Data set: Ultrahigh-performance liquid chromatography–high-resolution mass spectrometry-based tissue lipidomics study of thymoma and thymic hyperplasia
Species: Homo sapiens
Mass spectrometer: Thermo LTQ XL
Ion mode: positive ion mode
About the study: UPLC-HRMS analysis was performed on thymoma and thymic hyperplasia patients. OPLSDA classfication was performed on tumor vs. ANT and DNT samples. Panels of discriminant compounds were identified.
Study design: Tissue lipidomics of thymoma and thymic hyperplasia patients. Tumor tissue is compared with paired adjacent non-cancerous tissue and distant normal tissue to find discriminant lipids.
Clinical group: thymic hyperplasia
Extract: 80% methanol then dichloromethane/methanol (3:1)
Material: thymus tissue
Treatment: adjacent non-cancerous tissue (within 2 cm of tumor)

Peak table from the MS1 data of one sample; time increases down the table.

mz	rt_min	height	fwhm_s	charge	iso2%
1008.739	1.22	6.3e3	9	1	-
433.284	1.23	4.2e4	8	1	-
688.368	1.23	2.1e4	7	1	-
200.169	1.23	1.2e4	7	-	-
364.342	1.23	1.0e4	11	-	-
920.686	1.23	8.4e3	9	1	-
398.247	1.23	7.1e3	15	-	-
767.685	1.23	6.8e3	10	-	-
565.403	1.25	6.4e4	6	1	8
282.285	1.25	4.0e4	11	1	-
282.273	1.25	4.0e4	10	1	-
563.531	1.25	3.0e4	9	1	-
901.623	1.25	1.2e4	8	2	-
409.183	1.25	1.1e4	8	-	-
923.637	1.25	9.8e3	9	2	-
458.305	1.26	3.2e4	14	-	-
879.609	1.26	1.7e4	7	2	-
832.634	1.26	1.1e4	9	1	-
607.427	1.26	8.2e3	10	3	-
621.771	1.26	8.1e3	9	-	-
876.659	1.26	7.9e3	7	1	-
284.295	1.28	3.1e4	10	-	-
857.597	1.28	1.5e4	9	2	-
472.356	1.28	1.2e4	13	-	-
546.436	1.28	1.2e4	7	1	-
367.234	1.28	9.4e3	11	-	-
508.374	1.28	8.3e3	11	-	-
384.365	1.28	7.3e3	5	-	-
835.584	1.30	2.4e4	7	2	-
577.742	1.30	1.4e4	6	3	-
296.295	1.30	1.3e4	11	-	-
592.419	1.30	1.3e4	7	3	-
431.383	1.30	1.0e4	13	1	-
308.295	1.30	1.0e4	10	-	-
813.572	1.31	2.4e4	8	2	-
563.068	1.31	1.1e4	8	3	-
788.607	1.31	9.4e3	9	1	-
548.393	1.33	9.3e3	10	3	-
334.310	1.33	8.4e3	12	-	-
408.383	1.35	1.3e4	7	1	-
533.717	1.35	1.2e4	8	3	-
744.581	1.35	9.6e3	7	1	-
316.309	1.35	9.0e3	12	2	-
431.411	1.35	7.3e3	18	-	-
356.279	1.35	7.2e3	7	-	-
791.559	1.36	2.3e4	12	2	-
747.533	1.38	5.6e4	6	2	-
769.546	1.38	3.5e4	8	2	-
467.456	1.38	1.0e4	6	-	-
130.086	1.38	7.0e3	69	-	-
700.554	1.40	8.2e3	7	1	-
519.041	1.40	6.6e3	7	3	-
426.357	1.40	6.3e3	6	-	-
725.520	1.42	5.1e4	7	2	-
409.331	1.42	3.9e4	7	1	-
656.529	1.43	8.8e3	7	1	-
703.507	1.45	4.4e4	9	2	-
681.494	1.47	4.6e4	8	2	-
716.399	1.47	9.2e3	9	1	-
566.386	1.47	8.8e3	8	1	-
612.503	1.49	1.0e4	8	1	-
744.430	1.49	7.6e3	9	1	-
659.481	1.52	5.4e4	8	2	-
170.066	1.52	4.8e4	289	-	-
637.468	1.54	4.7e4	6	2	-
790.558	1.54	1.1e4	15	-	-
324.326	1.54	1.1e4	6	-	-
568.477	1.54	6.6e3	8	1	-
565.566	1.58	5.2e4	6	1	-
615.454	1.58	3.0e4	8	2	-
540.424	1.58	1.0e4	8	1	-
621.628	1.58	8.6e3	6	1	-
425.304	1.58	6.9e3	8	1	-
122.096	1.60	2.1e4	54	-	-
593.441	1.60	1.5e4	11	2	-
401.341	1.60	1.3e4	5	1	-
512.393	1.60	1.1e4	7	1	-
549.406	1.60	6.7e3	11	-	-
301.322	1.61	1.8e4	7	1	-
327.337	1.63	7.2e4	7	1	-
332.292	1.63	9.5e3	6	1	-
172.133	1.63	6.6e3	64	-	-
591.582	1.65	5.4e4	11	1	-
647.644	1.65	1.7e4	17	1	-
413.266	1.68	2.2e4	7	1	-
571.428	1.68	1.4e4	8	2	-
394.262	1.68	8.7e3	8	-	-
549.415	1.70	1.4e4	6	2	-
198.305	1.70	7.8e3	10	-	-
484.399	1.72	4.4e4	6	1	-
456.440	1.72	3.3e4	6	1	-
456.368	1.74	6.6e4	6	1	-
288.269	1.74	2.8e4	5	1	-
336.326	1.75	3.9e4	8	1	-
527.402	1.75	1.7e4	6	2	-
645.628	1.77	1.0e4	9	1	-
198.307	1.77	7.4e3	10	-	-
336.312	1.79	1.4e4	8	1	-
326.342	1.81	1.5e4	12	1	-
992.743	1.81	7.4e3	10	1	-
